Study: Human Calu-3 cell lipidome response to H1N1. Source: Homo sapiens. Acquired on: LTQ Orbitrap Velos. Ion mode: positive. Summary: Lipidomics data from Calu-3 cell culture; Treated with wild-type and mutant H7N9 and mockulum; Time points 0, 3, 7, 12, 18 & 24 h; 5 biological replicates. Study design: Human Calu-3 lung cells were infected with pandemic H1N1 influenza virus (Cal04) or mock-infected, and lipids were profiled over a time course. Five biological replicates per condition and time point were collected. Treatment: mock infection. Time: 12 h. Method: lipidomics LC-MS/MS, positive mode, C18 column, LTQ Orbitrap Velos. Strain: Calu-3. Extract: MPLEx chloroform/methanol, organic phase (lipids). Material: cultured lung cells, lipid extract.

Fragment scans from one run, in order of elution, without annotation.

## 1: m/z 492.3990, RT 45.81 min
ProductMz;I(rel)
124.998;59.0
149.021;100.0
184.070;78.2
186.835;21.2
236.234;41.3
254.246;26.3
270.238;86.7
420.417;21.5
463.129;27.0
474.456;40.3

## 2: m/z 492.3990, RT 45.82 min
ProductMz;I(rel)
270.291;3.2
446.442;3.3
447.349;100.0
448.262;3.2
474.443;11.6

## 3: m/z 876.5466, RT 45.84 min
ProductMz;I(rel)
309.005;37.5
442.539;49.9
540.229;71.9
552.344;39.9
616.586;52.4
658.592;37.0
791.899;72.3
794.315;39.7
817.746;100.0
818.932;66.9

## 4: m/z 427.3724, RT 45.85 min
ProductMz;I(rel)
101.058;75.8
111.042;100.0
129.053;37.5
194.993;4.9
210.988;10.7
213.003;5.7
228.998;11.9
265.070;6.1
281.065;6.1
324.322;5.1

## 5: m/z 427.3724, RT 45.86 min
ProductMz;I(rel)
111.127;3.3
129.016;16.0
141.160;3.7
269.187;100.0
287.235;25.6
329.355;2.3
369.356;2.3
371.301;2.2
409.370;87.1
410.240;4.0

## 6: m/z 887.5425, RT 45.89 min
ProductMz;I(rel)
625.633;22.5
626.555;30.9
627.635;100.0
702.737;4.1
746.835;3.3
827.773;8.5
828.922;3.5
831.524;8.2
857.617;4.4
869.766;18.0

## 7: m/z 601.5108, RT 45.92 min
ProductMz;I(rel)
93.069;22.7
95.084;100.0
97.100;30.5
107.084;24.3
109.100;65.4
121.099;42.5
123.115;31.9
135.115;31.7
149.130;23.6
601.510;80.0

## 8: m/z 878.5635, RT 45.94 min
ProductMz;I(rel)
184.061;30.5
286.918;100.0
650.405;27.3
764.655;21.9
791.788;20.9
807.590;27.9
818.666;24.9
819.715;80.5
861.816;61.8
869.375;46.8

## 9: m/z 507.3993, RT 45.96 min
ProductMz;I(rel)
253.213;8.3
259.163;6.7
413.420;7.3
427.500;6.7
447.345;13.5
448.375;6.3
477.420;7.0
489.483;100.0
490.515;18.0
498.494;9.9

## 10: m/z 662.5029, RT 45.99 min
ProductMz;I(rel)
183.974;100.0
360.319;3.5
377.216;3.1
389.203;2.9
428.518;2.3
469.425;2.8
551.505;3.3
628.509;3.0
644.004;7.3
644.934;3.4

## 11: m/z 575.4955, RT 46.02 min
ProductMz;I(rel)
95.084;59.9
97.100;25.0
109.100;39.3
121.099;39.5
123.115;22.7
135.115;36.1
149.130;18.2
237.217;17.2
265.248;17.4
575.494;100.0

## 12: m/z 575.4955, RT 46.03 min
ProductMz;I(rel)
135.017;13.9
219.134;18.5
237.151;67.6
247.239;14.9
265.216;100.0
313.204;25.7
319.284;14.2
321.251;35.7
339.263;31.9
501.479;35.0

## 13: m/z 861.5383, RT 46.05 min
ProductMz;I(rel)
505.286;20.2
537.769;22.7
578.291;40.6
579.362;20.4
601.636;75.5
602.290;21.9
619.574;27.5
787.877;23.0
843.396;100.0
844.498;71.9

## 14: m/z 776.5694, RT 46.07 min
ProductMz;I(rel)
184.036;27.7
504.415;34.9
522.411;100.0
591.764;2.7
758.753;9.1
759.630;2.1

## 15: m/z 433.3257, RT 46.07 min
ProductMz;I(rel)
98.983;100.0
149.021;3.6
208.950;19.4
210.947;26.0
212.943;2.7
320.915;3.9
322.910;2.5

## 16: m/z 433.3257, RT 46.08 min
ProductMz;I(rel)
127.156;4.3
148.983;6.1
208.961;7.6
211.014;8.0
275.072;16.6
289.208;14.8
318.945;11.8
320.868;100.0
322.845;68.4
415.378;5.8

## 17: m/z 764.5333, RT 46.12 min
ProductMz;I(rel)
183.973;53.6
571.155;8.2
575.608;16.3
579.586;6.4
623.585;28.4
634.549;6.2
666.682;7.6
706.614;12.9
746.543;100.0
747.427;22.0

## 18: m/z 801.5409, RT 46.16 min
ProductMz;I(rel)
184.064;70.6
219.209;70.0
494.561;13.2
583.935;13.5
647.613;11.1
704.636;24.6
741.624;22.1
742.590;23.0
783.598;100.0
784.488;75.4

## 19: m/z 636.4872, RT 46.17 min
ProductMz;I(rel)
149.052;3.6
183.963;24.1
237.217;2.7
401.479;4.6
492.364;4.0
504.707;2.7
514.413;3.3
525.142;9.1
581.339;100.0
618.573;7.2

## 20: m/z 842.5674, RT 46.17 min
ProductMz;I(rel)
184.070;39.7
250.249;12.0
256.260;2.4
262.249;100.0
280.260;9.2
500.477;2.1
502.493;4.4
518.486;5.8

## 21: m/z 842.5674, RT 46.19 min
ProductMz;I(rel)
184.021;6.0
262.325;38.5
280.350;6.2
500.574;100.0
518.596;61.7
662.665;9.7
680.668;66.7
755.702;5.1
786.528;10.0
824.725;7.2

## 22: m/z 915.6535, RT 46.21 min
ProductMz;I(rel)
287.147;7.3
387.327;6.2
406.307;4.7
469.359;100.0
521.521;4.9
802.460;7.1
827.753;9.0
857.917;6.9
879.683;13.4
897.628;37.2

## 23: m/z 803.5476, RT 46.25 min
ProductMz;I(rel)
184.050;13.6
203.229;5.4
219.096;85.4
220.159;69.4
221.212;18.4
562.357;7.1
673.657;4.6
730.497;8.2
785.506;38.4
786.544;100.0

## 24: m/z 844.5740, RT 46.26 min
ProductMz;I(rel)
184.083;6.9
503.312;7.1
519.513;8.0
626.567;7.0
650.586;7.6
659.625;59.9
672.515;37.5
732.432;8.8
788.591;100.0
826.660;23.0

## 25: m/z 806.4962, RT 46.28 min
ProductMz;I(rel)
152.005;61.8
184.071;4.4
219.171;51.8
241.153;43.0
370.169;100.0
588.333;38.0
806.496;90.1

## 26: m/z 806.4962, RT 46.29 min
ProductMz;I(rel)
241.103;5.6
370.148;45.3
588.319;82.7
589.043;3.2
806.490;100.0

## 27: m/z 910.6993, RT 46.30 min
ProductMz;I(rel)
184.070;23.2
283.014;100.0
284.018;37.5
285.019;53.9
286.023;5.6
340.288;5.3
628.522;7.0
648.491;8.4
649.497;6.3
650.498;13.5

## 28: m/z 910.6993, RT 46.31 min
ProductMz;I(rel)
282.946;22.1
283.978;7.8
285.040;9.1
647.700;8.3
648.565;58.4
649.596;41.1
650.558;100.0
651.545;9.1
692.352;8.3
892.684;8.9

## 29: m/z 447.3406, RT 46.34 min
ProductMz;I(rel)
85.121;10.4
99.039;12.0
141.034;74.3
148.980;3.2
289.059;100.0
307.129;39.5

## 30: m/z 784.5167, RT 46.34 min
ProductMz;I(rel)
163.109;2.9
184.070;100.0
203.140;9.6
219.171;21.5
220.174;11.7
346.173;4.1
347.174;3.5
436.327;4.0
437.333;4.3
551.259;2.6
